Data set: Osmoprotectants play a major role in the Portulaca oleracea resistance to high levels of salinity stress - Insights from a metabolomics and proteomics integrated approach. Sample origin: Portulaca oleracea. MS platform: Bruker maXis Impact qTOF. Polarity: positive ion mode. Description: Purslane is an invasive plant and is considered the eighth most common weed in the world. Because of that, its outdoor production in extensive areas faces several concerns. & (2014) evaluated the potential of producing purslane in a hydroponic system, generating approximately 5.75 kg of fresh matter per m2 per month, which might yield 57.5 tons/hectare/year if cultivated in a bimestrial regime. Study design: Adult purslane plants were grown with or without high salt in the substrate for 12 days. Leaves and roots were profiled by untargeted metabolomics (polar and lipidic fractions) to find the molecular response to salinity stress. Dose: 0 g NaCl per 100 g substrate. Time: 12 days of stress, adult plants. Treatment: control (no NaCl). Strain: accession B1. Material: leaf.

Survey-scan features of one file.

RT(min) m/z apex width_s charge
1.27 471.796 1.3e3 5 -
1.27 489.806 1.3e3 16 -
1.27 490.861 9.8e2 5 -
1.27 739.540 9.3e2 4 -
1.28 1039.834 1.4e3 6 -
1.28 780.558 8.2e2 10 -
1.28 362.867 8.0e2 6 -
1.29 1013.225 8.1e2 7 -
1.30 315.156 1.3e3 14 -
1.30 520.338 1.2e3 7 -
1.30 299.163 8.2e2 12 -
1.30 816.926 7.8e2 4 -
1.31 712.463 1.3e3 5 1
1.31 378.901 1.0e3 16 -
1.31 495.833 9.9e2 19 -
1.31 797.581 8.2e2 5 -
1.31 654.332 7.9e2 5 -
1.31 763.461 7.9e2 3 -
1.32 331.218 1.4e3 3 -
1.32 632.408 9.2e2 17 -
1.32 840.546 9.0e2 5 -
1.32 377.327 7.9e2 3 -
1.33 299.259 1.1e3 12 -
1.33 845.499 8.3e2 4 -
1.33 986.605 1.2e3 5 1
1.33 751.537 9.0e2 4 -
1.33 430.912 8.0e2 4 3
1.33 778.234 8.0e2 4 -
1.34 624.411 1.3e3 13 -
1.34 725.564 1.2e3 33 -
1.34 991.561 1.1e3 5 -
1.35 623.407 1.8e3 11 -
1.35 367.265 9.9e2 4 -
1.36 731.434 1.6e3 4 1
1.36 567.418 9.0e2 7 -
1.36 490.862 8.4e2 11 -
1.36 345.134 8.2e2 5 -
1.37 496.341 1.6e3 5 -
1.38 743.437 1.6e3 4 -
1.38 726.478 1.0e3 3 -
1.38 758.883 8.4e2 5 -
1.38 310.913 1.6e3 52 -
1.39 393.284 1.2e3 4 -
1.39 650.440 9.8e2 4 -
1.39 896.642 8.7e2 16 -
1.39 327.078 8.6e2 3 -
1.39 642.805 7.9e2 5 -
1.40 676.453 9.7e2 3 -
1.40 324.154 8.6e2 12 -
1.40 663.455 8.3e2 4 -
1.41 1333.344 1.2e3 6 -
1.41 371.229 1.0e3 13 -
1.43 522.355 1.4e3 7 -
1.43 1333.144 1.3e3 7 -
1.43 826.526 1.1e3 5 -
1.43 784.477 1.0e3 4 -
1.43 739.539 7.8e2 3 -
1.44 719.449 8.3e2 4 -
1.45 570.457 1.2e3 11 -
1.45 388.255 1.2e3 23 -
1.45 369.384 9.4e2 3 -
1.45 1333.543 9.3e2 6 -
1.46 678.470 8.6e2 3 -
1.46 790.526 8.5e2 4 -
1.47 436.279 1.1e3 25 -
1.47 486.307 8.8e2 38 -
1.48 304.896 1.5e3 62 -
1.48 526.431 1.3e3 9 -
1.48 827.494 9.0e2 4 -
1.48 482.406 1.3e3 14 -
1.48 359.316 9.8e2 14 -
1.48 315.157 8.2e2 4 -
1.48 984.206 8.2e2 8 -
1.48 726.568 8.0e2 5 -
1.48 440.874 7.9e2 5 -
1.49 337.309 1.2e3 5 -
1.49 511.359 8.7e2 4 -
1.50 845.482 1.3e3 7 -
1.50 925.662 8.5e2 7 -
1.51 365.267 8.9e2 3 -
1.51 377.327 8.7e2 17 -
1.52 363.313 8.5e2 7 -
1.53 786.491 1.1e3 6 -
1.53 308.194 1.0e3 30 -
1.53 1042.249 9.1e2 4 -
1.53 787.494 1.0e3 4 -
1.53 867.621 8.3e2 17 -
1.53 778.231 7.8e2 5 -
1.54 838.599 8.8e2 18 -
1.54 313.273 8.1e2 11 -
1.55 406.329 8.5e2 7 -
1.55 519.374 8.3e2 3 -
1.55 297.241 8.2e2 6 -
1.56 518.370 1.4e3 4 -
1.56 773.518 1.4e3 3 -
1.56 808.557 9.6e2 5 -
1.57 431.238 9.1e2 4 -
1.58 839.103 8.2e2 15 -
1.58 725.564 1.1e3 29 -
1.58 331.285 8.0e2 5 -
